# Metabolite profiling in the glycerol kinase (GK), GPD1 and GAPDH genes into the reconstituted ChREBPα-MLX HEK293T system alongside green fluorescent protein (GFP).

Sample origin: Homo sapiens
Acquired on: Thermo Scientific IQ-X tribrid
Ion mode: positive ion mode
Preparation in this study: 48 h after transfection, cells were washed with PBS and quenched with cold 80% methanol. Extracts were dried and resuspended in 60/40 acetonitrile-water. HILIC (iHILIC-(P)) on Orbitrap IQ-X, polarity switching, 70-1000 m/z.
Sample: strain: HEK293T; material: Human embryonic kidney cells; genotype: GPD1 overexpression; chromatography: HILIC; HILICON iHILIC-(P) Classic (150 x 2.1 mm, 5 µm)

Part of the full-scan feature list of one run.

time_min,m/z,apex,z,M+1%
9.46,545.956,1.8e5,1,14
9.46,97.991,1.6e5,-,-
9.46,627.950,1.6e5,1,31
9.46,586.977,1.5e5,1,12
9.46,309.166,1.3e5,-,-
9.46,139.018,1.3e5,-,-
9.46,141.051,8.7e4,-,-
9.46,124.041,7.4e4,-,-
9.46,592.969,6.3e4,1,32
9.46,589.010,5.9e4,-,-
9.46,82.014,5.9e4,-,-
9.46,127.000,5.0e4,-,-
9.46,104.115,4.5e4,-,-
9.46,165.051,4.4e4,-,-
9.46,100.024,3.9e4,-,-
9.46,127.003,3.8e4,-,-
9.46,633.996,3.3e4,-,-
9.49,567.929,9.9e4,1,26
9.49,507.959,8.4e4,-,-
9.49,551.955,5.8e4,-,-
9.51,395.087,2.7e5,1,13
9.51,172.061,1.7e5,-,-
9.51,192.050,3.2e4,-,-
9.54,428.037,2.1e5,1,10
9.54,247.094,1.6e5,1,9
9.54,812.094,4.6e4,-,-
9.54,715.966,4.4e4,-,-
9.54,834.064,4.0e4,1,35
9.56,327.080,2.0e5,-,-
9.56,287.088,1.5e5,-,-
9.56,263.088,7.4e4,-,-
9.56,269.077,6.1e4,-,-
9.56,158.045,5.8e4,-,-
9.59,250.051,1.2e5,-,-
9.59,292.010,7.3e4,-,-
9.59,340.081,6.9e4,-,-
9.59,273.999,5.6e4,-,-
9.59,408.162,5.3e4,-,-
9.59,420.162,4.7e4,-,-
9.62,744.084,4.5e5,1,26
